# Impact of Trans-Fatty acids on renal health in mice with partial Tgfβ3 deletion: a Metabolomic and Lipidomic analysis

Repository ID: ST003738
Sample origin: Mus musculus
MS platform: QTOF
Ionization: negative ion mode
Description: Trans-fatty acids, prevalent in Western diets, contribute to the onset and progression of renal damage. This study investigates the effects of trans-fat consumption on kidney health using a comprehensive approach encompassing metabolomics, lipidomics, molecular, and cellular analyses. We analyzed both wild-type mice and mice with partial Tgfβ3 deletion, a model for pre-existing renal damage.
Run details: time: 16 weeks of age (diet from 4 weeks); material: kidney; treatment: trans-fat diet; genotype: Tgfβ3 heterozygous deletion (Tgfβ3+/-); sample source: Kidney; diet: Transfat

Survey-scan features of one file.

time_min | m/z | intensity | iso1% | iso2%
14.98 | 123.005 | 9.6e2 | - | -
14.99 | 941.550 | 2.4e3 | - | -
14.99 | 1013.528 | 2.2e3 | 67 | -
14.99 | 1040.537 | 1.1e3 | - | -
14.99 | 963.140 | 1.1e3 | - | -
15.01 | 967.538 | 1.8e3 | - | -
15.01 | 777.605 | 1.4e3 | - | -
15.01 | 1023.512 | 9.5e2 | - | -
15.03 | 299.027 | 2.2e3 | - | -
15.03 | 795.544 | 1.9e3 | - | -
15.03 | 951.510 | 1.7e3 | - | -
15.03 | 859.491 | 1.0e3 | - | -
15.04 | 972.553 | 3.0e3 | - | -
15.04 | 745.554 | 3.0e3 | - | -
15.04 | 761.517 | 2.9e3 | 40 | -
15.04 | 978.130 | 2.6e3 | 53 | -
15.04 | 1009.542 | 1.4e3 | 59 | -
15.04 | 791.585 | 1.3e3 | - | -
15.06 | 700.524 | 3.8e3 | 38 | -
15.06 | 808.587 | 2.2e3 | - | -
15.06 | 952.504 | 2.0e3 | - | -
15.06 | 824.579 | 1.6e3 | 49 | -
15.06 | 988.537 | 1.0e3 | - | -
15.08 | 981.523 | 3.4e3 | - | -
15.08 | 769.541 | 1.6e3 | - | -
15.08 | 1018.496 | 1.6e3 | 61 | 63
15.08 | 829.095 | 1.5e3 | - | -
15.08 | 948.571 | 1.0e3 | - | -
15.08 | 958.515 | 1.0e3 | - | -
15.09 | 950.506 | 2.7e3 | - | -
15.09 | 794.550 | 2.5e3 | - | -
15.09 | 728.557 | 1.4e3 | - | -
15.13 | 821.557 | 2.3e3 | - | -
15.13 | 313.078 | 2.0e3 | - | -
15.13 | 942.550 | 1.2e3 | - | -
15.14 | 834.569 | 3.7e3 | - | -
15.14 | 816.616 | 1.4e3 | - | -
15.16 | 934.523 | 1.9e3 | - | -
15.16 | 310.965 | 1.1e3 | - | -
15.16 | 725.459 | 1.0e3 | - | -
15.18 | 1002.516 | 1.2e3 | - | -
15.19 | 976.131 | 3.3e3 | 85 | -
15.19 | 989.518 | 1.0e3 | 80 | -
15.19 | 907.513 | 9.8e2 | - | -
15.21 | 225.007 | 1.5e3 | - | -
15.21 | 948.560 | 1.3e3 | - | -
15.21 | 830.093 | 1.2e3 | - | -
15.21 | 921.471 | 1.2e3 | - | -
15.23 | 1140.761 | 1.5e3 | 80 | -
15.23 | 751.458 | 1.4e3 | - | -
15.23 | 1004.688 | 1.3e3 | 62 | -
15.23 | 928.564 | 1.1e3 | - | -
15.23 | 821.636 | 1.0e3 | - | -
15.23 | 117.930 | 9.8e2 | - | -
15.24 | 709.460 | 2.6e3 | - | -
15.24 | 338.874 | 1.1e3 | - | -
15.24 | 699.432 | 1.1e3 | - | -
15.24 | 1054.440 | 9.9e2 | - | -
15.26 | 986.451 | 1.7e3 | 78 | -
15.26 | 822.558 | 1.3e3 | - | -
15.26 | 678.529 | 1.1e3 | - | -
15.26 | 199.900 | 1.0e3 | - | -
15.28 | 909.518 | 2.3e3 | - | -
15.28 | 241.058 | 1.6e3 | - | -
15.28 | 903.482 | 1.5e3 | - | -
15.28 | 270.971 | 1.4e3 | - | -
15.28 | 692.479 | 1.3e3 | - | -
15.28 | 459.002 | 1.0e3 | - | -
15.29 | 917.451 | 3.6e3 | - | -
15.29 | 710.464 | 1.3e3 | - | -
15.29 | 780.412 | 1.1e3 | - | -
15.29 | 126.881 | 9.9e2 | - | -
15.31 | 910.507 | 1.7e3 | - | -
15.31 | 1004.044 | 1.3e3 | 118 | -
15.31 | 961.445 | 1.1e3 | - | -
15.31 | 970.481 | 1.1e3 | - | -
15.31 | 1150.746 | 1.1e3 | - | -
15.31 | 770.382 | 1.1e3 | - | -
15.33 | 125.873 | 2.1e3 | - | -
15.33 | 872.455 | 1.1e3 | - | -
15.34 | 57.951 | 1.0e3 | - | -
15.34 | 172.991 | 9.8e2 | - | -
15.34 | 897.555 | 9.5e2 | - | -
15.36 | 884.504 | 4.1e3 | - | -
15.36 | 909.509 | 2.4e3 | - | -
15.36 | 921.482 | 1.3e3 | - | -
15.36 | 906.508 | 1.2e3 | - | -
15.36 | 1151.748 | 1.1e3 | - | -
15.38 | 674.512 | 2.6e3 | 53 | -
15.38 | 912.560 | 1.3e3 | - | -
15.38 | 882.508 | 1.1e3 | - | -
15.38 | 819.621 | 1.1e3 | - | -
15.38 | 938.530 | 9.6e2 | - | -
15.39 | 381.232 | 1.1e3 | - | -
15.41 | 936.470 | 2.7e3 | - | -
15.41 | 926.511 | 2.2e3 | 54 | -
15.41 | 962.450 | 1.6e3 | 68 | -
15.41 | 447.064 | 9.8e2 | - | -
15.43 | 930.581 | 3.9e3 | 55 | -
15.43 | 898.470 | 1.0e3 | - | -
15.44 | 893.452 | 3.4e3 | - | -
15.44 | 935.467 | 2.3e3 | - | -
15.44 | 879.488 | 1.4e3 | - | -
15.44 | 1008.534 | 1.4e3 | - | -
15.44 | 998.561 | 1.1e3 | - | -
15.44 | 1004.455 | 1.1e3 | - | -
15.46 | 946.576 | 2.4e3 | 59 | -
15.46 | 937.473 | 1.4e3 | 80 | -
15.46 | 941.474 | 1.1e3 | - | -
15.46 | 957.456 | 9.8e2 | - | -
15.46 | 1030.704 | 9.7e2 | - | -
15.46 | 946.488 | 9.6e2 | - | -
15.48 | 297.047 | 2.0e3 | - | -
15.48 | 968.487 | 1.1e3 | 52 | -
15.48 | 1024.444 | 9.7e2 | - | -
15.48 | 676.526 | 9.7e2 | - | -
15.49 | 887.464 | 2.4e3 | - | -
15.51 | 910.458 | 2.7e3 | - | -
15.51 | 888.468 | 2.6e3 | 44 | 44
15.51 | 735.540 | 1.5e3 | - | -
15.51 | 727.543 | 1.0e3 | - | -
15.53 | 955.454 | 3.0e3 | 68 | -
15.53 | 74.991 | 1.2e3 | - | -
15.54 | 876.512 | 1.4e3 | 61 | -
15.54 | 902.440 | 1.3e3 | - | -
15.56 | 797.532 | 1.4e3 | - | -
15.56 | 925.506 | 1.2e3 | - | -
15.56 | 930.507 | 1.0e3 | - | -
15.56 | 850.507 | 9.6e2 | - | -
15.58 | 953.473 | 3.0e3 | - | -
15.58 | 269.131 | 1.7e3 | - | -
15.59 | 866.464 | 3.1e3 | 68 | 31
15.59 | 473.284 | 2.5e3 | - | -
15.59 | 964.483 | 1.9e3 | - | -
15.59 | 880.518 | 1.7e3 | 61 | -
15.59 | 971.507 | 1.3e3 | - | -
15.61 | 864.512 | 2.5e3 | 56 | -
15.61 | 916.468 | 2.5e3 | - | -
15.61 | 944.491 | 9.9e2 | - | -
15.63 | 897.489 | 3.9e3 | 56 | 22
15.64 | 303.233 | 2.5e3 | 30 | -
15.64 | 954.478 | 2.0e3 | - | -
15.64 | 1025.450 | 1.3e3 | 62 | -
15.64 | 283.264 | 1.1e3 | - | -
15.64 | 798.539 | 9.8e2 | - | -
15.66 | 979.450 | 3.1e3 | - | -
15.66 | 851.516 | 1.6e3 | - | -
15.66 | 874.515 | 1.1e3 | - | -
15.69 | 788.534 | 2.2e3 | - | -
15.69 | 988.692 | 2.2e3 | 65 | -
15.69 | 970.500 | 2.0e3 | - | -
15.69 | 943.487 | 1.6e3 | - | -
15.69 | 824.498 | 1.2e3 | - | -
15.69 | 948.508 | 1.0e3 | 79 | -
15.71 | 827.626 | 2.7e3 | 67 | -
15.71 | 914.532 | 2.3e3 | 60 | 36
15.71 | 929.510 | 1.9e3 | - | -
15.71 | 888.937 | 1.1e3 | - | -
15.73 | 928.516 | 1.6e3 | - | -
15.73 | 965.486 | 1.1e3 | - | -
15.74 | 955.547 | 1.4e3 | - | -
15.76 | 981.458 | 2.0e3 | 79 | -
15.76 | 701.458 | 1.0e3 | - | -
15.78 | 736.530 | 2.6e3 | 47 | -
15.79 | 1007.537 | 1.7e3 | - | -
15.81 | 900.505 | 2.9e3 | - | -
15.81 | 990.563 | 2.2e3 | - | -
15.81 | 820.565 | 1.3e3 | - | -
15.81 | 1002.526 | 9.8e2 | 84 | -
15.83 | 110.982 | 1.8e3 | - | -
15.83 | 225.007 | 1.3e3 | - | -
15.83 | 1032.539 | 9.9e2 | - | -
15.84 | 900.576 | 2.0e3 | - | -
15.84 | 976.520 | 1.7e3 | 59 | -
15.86 | 1000.523 | 1.4e3 | 69 | -
15.86 | 1048.441 | 1.4e3 | - | -
15.86 | 373.045 | 1.4e3 | - | -
15.86 | 123.004 | 1.2e3 | - | -
15.86 | 910.510 | 1.1e3 | - | -
15.88 | 1031.536 | 1.7e3 | - | -
15.88 | 796.398 | 1.2e3 | - | -
15.88 | 846.552 | 1.1e3 | - | -
15.88 | 960.543 | 1.0e3 | - | -
15.89 | 1023.441 | 1.3e3 | - | -
15.89 | 896.607 | 1.1e3 | - | -
15.89 | 968.486 | 1.0e3 | - | -
15.89 | 896.560 | 1.0e3 | - | -
15.89 | 718.495 | 9.9e2 | - | -
15.89 | 166.994 | 9.6e2 | - | -
15.91 | 771.568 | 1.3e3 | - | -
15.91 | 751.474 | 1.1e3 | - | -
15.91 | 847.652 | 1.0e3 | - | -
15.91 | 92.024 | 9.5e2 | - | -
15.93 | 735.475 | 2.2e3 | 56 | -
15.93 | 1014.709 | 1.6e3 | 70 | -
15.93 | 727.457 | 1.1e3 | - | -
15.94 | 991.563 | 1.3e3 | - | -
15.96 | 816.601 | 1.7e3 | - | -
15.98 | 966.563 | 2.5e3 | - | -
15.98 | 850.577 | 1.2e3 | - | -
